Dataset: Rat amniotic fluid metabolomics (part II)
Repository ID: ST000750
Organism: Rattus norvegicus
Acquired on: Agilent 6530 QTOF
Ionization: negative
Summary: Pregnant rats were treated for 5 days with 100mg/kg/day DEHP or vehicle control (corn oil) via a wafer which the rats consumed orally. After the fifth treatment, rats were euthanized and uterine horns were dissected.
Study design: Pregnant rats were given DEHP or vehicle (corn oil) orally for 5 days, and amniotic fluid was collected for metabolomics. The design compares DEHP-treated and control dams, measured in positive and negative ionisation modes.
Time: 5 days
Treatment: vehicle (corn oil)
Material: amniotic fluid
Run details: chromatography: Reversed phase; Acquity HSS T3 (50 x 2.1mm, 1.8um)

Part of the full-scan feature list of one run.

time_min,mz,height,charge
2.34,130.963,1.1e3,-
2.34,299.069,1.4e3,-
2.34,232.923,1.1e3,-
2.34,310.931,9.2e2,-
2.34,166.927,9.2e2,-
2.39,275.055,3.7e3,-
2.39,310.001,1.2e3,-
2.39,302.095,9.1e2,-
2.39,291.941,1.9e3,-
2.39,218.102,1.3e3,-
2.39,334.073,1.2e3,-
2.39,59.015,9.4e2,-
2.40,147.012,3.9e3,-
2.40,289.943,2.8e3,-
2.40,404.157,2.5e3,-
2.40,290.014,2.4e3,-
2.40,239.078,2.2e3,-
2.40,225.058,1.6e3,-
2.40,301.055,1.5e3,-
2.40,186.041,1.5e3,-
2.40,243.135,1.4e3,-
2.40,331.094,1.4e3,-
2.40,345.993,1.4e3,-
2.40,299.974,1.3e3,-
2.40,338.048,1.1e3,-
2.40,292.012,1.0e3,-
2.41,224.028,5.1e3,-
2.41,470.080,2.8e3,-
2.41,290.017,2.8e3,-
2.41,420.045,2.1e3,-
2.41,428.068,1.7e3,-
2.41,154.917,1.0e3,-
2.41,465.066,9.4e2,-
2.41,616.140,9.2e2,-
2.42,99.009,2.6e3,-
2.42,144.066,1.4e3,-
2.42,405.076,1.1e3,-
2.42,443.140,9.2e2,-
2.42,209.067,9.1e2,-
2.43,594.149,2.7e3,-
2.43,135.030,2.4e3,-
2.43,539.196,2.2e3,-
2.43,533.178,2.1e3,-
2.43,262.060,1.1e3,-
2.43,473.065,9.6e2,-
2.44,421.045,2.3e3,1
2.44,409.090,2.2e3,1
2.44,286.002,1.4e3,-
2.44,550.149,1.1e3,-
2.44,221.057,9.3e2,-
2.44,481.089,4.0e3,1
2.44,293.054,3.2e3,-
2.44,267.095,2.0e3,-
2.44,606.178,1.9e3,1
2.44,257.078,1.9e3,-
2.44,487.096,1.9e3,-
2.44,148.047,1.3e3,-
2.44,355.147,1.0e3,-
2.44,292.014,9.7e2,-
2.45,200.048,5.0e3,1
2.45,422.155,4.4e3,1
2.45,295.040,2.0e3,-
2.45,303.082,1.9e3,-
2.45,472.071,1.6e3,-
2.45,217.030,1.5e3,-
2.45,787.225,1.4e3,1
2.45,554.166,1.3e3,-
2.45,195.051,1.1e3,-
2.45,518.188,9.9e2,1
2.46,548.148,5.2e3,1
2.46,418.040,2.9e3,-
2.46,719.238,2.3e3,1
2.46,352.001,1.9e3,-
2.46,474.072,1.2e3,-
2.46,209.069,9.1e2,-
2.47,129.019,4.7e3,-
2.47,710.224,4.0e3,1
2.47,585.116,3.1e3,1
2.47,471.072,2.9e3,-
2.47,403.074,2.4e3,1
2.47,589.154,2.2e3,-
2.47,590.146,1.9e3,1
2.47,210.076,1.7e3,-
2.47,906.296,1.1e3,-
2.48,600.164,4.6e3,1
2.48,584.122,2.7e3,-
2.48,566.199,2.1e3,1
2.48,210.074,1.8e3,-
2.48,202.046,1.6e3,-
2.48,237.066,1.5e3,-
2.48,225.055,1.2e3,-
2.49,429.075,3.6e3,1
2.49,668.150,1.6e3,-
2.49,725.256,1.1e3,-
2.49,376.045,9.3e2,-
2.49,235.073,3.6e3,-
2.50,223.034,1.9e3,-
2.50,109.030,1.3e3,-
2.50,446.150,1.2e3,-
2.50,477.080,9.9e2,-
2.51,296.099,2.8e3,-
2.51,461.178,1.5e3,1
2.52,332.079,2.7e3,-
2.53,206.996,1.7e3,-
2.53,327.091,1.1e3,-
2.54,362.017,2.3e3,-
2.54,276.083,2.0e3,-
2.54,310.001,1.3e3,-
2.54,207.046,1.1e3,-
2.54,209.064,9.8e2,-
2.54,161.045,4.1e3,1
2.55,145.054,1.1e3,-
2.55,116.928,1.0e3,-
2.56,317.065,1.4e3,-
2.57,89.025,3.2e3,-
2.59,219.077,1.1e3,-
2.60,226.918,1.3e3,-
2.61,191.017,2.9e3,-
2.62,157.011,2.8e3,-
2.63,207.051,1.2e3,-
2.63,218.985,1.0e3,-
2.64,310.930,1.4e3,-
2.64,248.964,1.3e3,-
2.64,280.059,1.2e3,-
2.66,188.057,1.4e3,-
2.67,207.932,1.0e3,-
2.68,164.936,3.7e3,-
2.68,178.976,1.4e3,-
2.69,248.960,1.5e3,-
2.69,190.928,1.4e3,-
2.69,225.086,2.8e3,-
2.74,232.917,1.2e3,-
2.74,331.113,3.7e3,1
2.75,186.929,9.9e2,-
2.75,161.075,9.2e2,-
2.77,225.083,1.5e3,-
2.77,87.045,1.1e3,-
2.77,218.980,1.1e3,-
2.78,304.914,1.0e3,-
2.79,294.084,1.2e3,-
2.79,199.027,1.0e3,-
2.79,146.982,2.1e3,-
2.80,284.055,3.7e3,1
2.80,294.081,1.0e3,-
2.81,242.943,3.9e3,-
2.81,310.931,1.4e3,-
2.82,102.957,2.0e3,-
2.82,233.019,1.2e3,-
2.83,197.023,1.4e3,-
2.84,304.917,9.8e2,-
2.88,185.043,3.1e3,1
2.88,247.013,1.0e3,-
2.88,229.070,1.0e3,-
2.89,180.972,2.3e3,-
2.89,166.926,1.2e3,-
2.90,161.077,1.8e3,-
2.90,207.051,1.3e3,-
2.92,232.915,1.2e3,-
2.92,209.062,1.0e3,-
2.94,330.116,3.8e3,1
2.94,118.056,1.0e3,-
2.95,288.088,9.8e2,-
2.96,416.052,2.2e3,-
2.98,700.287,1.7e3,-
2.99,302.057,2.4e3,-
2.99,340.032,9.9e2,-
2.99,87.045,1.3e3,-
2.99,240.978,1.1e3,-
3.00,368.972,1.2e3,-
3.01,358.148,1.5e3,-
3.01,230.952,9.7e2,-
3.01,332.097,9.5e2,-
3.02,281.107,1.4e3,-
3.02,209.066,9.5e2,-
3.07,225.085,2.9e3,-
3.09,191.019,2.3e3,-
3.12,288.088,1.1e3,-
3.12,340.032,1.0e3,-
3.12,339.051,9.3e2,-
3.13,585.139,9.9e2,-
3.14,344.047,2.7e3,-
3.14,360.032,1.0e3,-
3.15,595.162,1.3e3,-
3.16,346.042,1.0e3,-
3.17,416.049,2.6e3,1
3.17,318.031,1.2e3,-
3.19,145.052,9.2e2,-
3.20,406.021,1.2e3,-
3.21,422.064,1.5e3,-
3.22,370.044,1.2e3,-
3.23,349.064,1.2e3,-
3.24,277.065,2.0e3,-
3.24,217.016,1.5e3,-
3.24,344.973,1.3e3,-
3.26,345.974,3.1e3,-
3.26,308.083,1.2e3,-
3.26,355.080,1.1e3,-
3.26,346.105,1.0e3,-
3.26,623.193,1.0e3,-
3.27,527.109,3.8e3,1
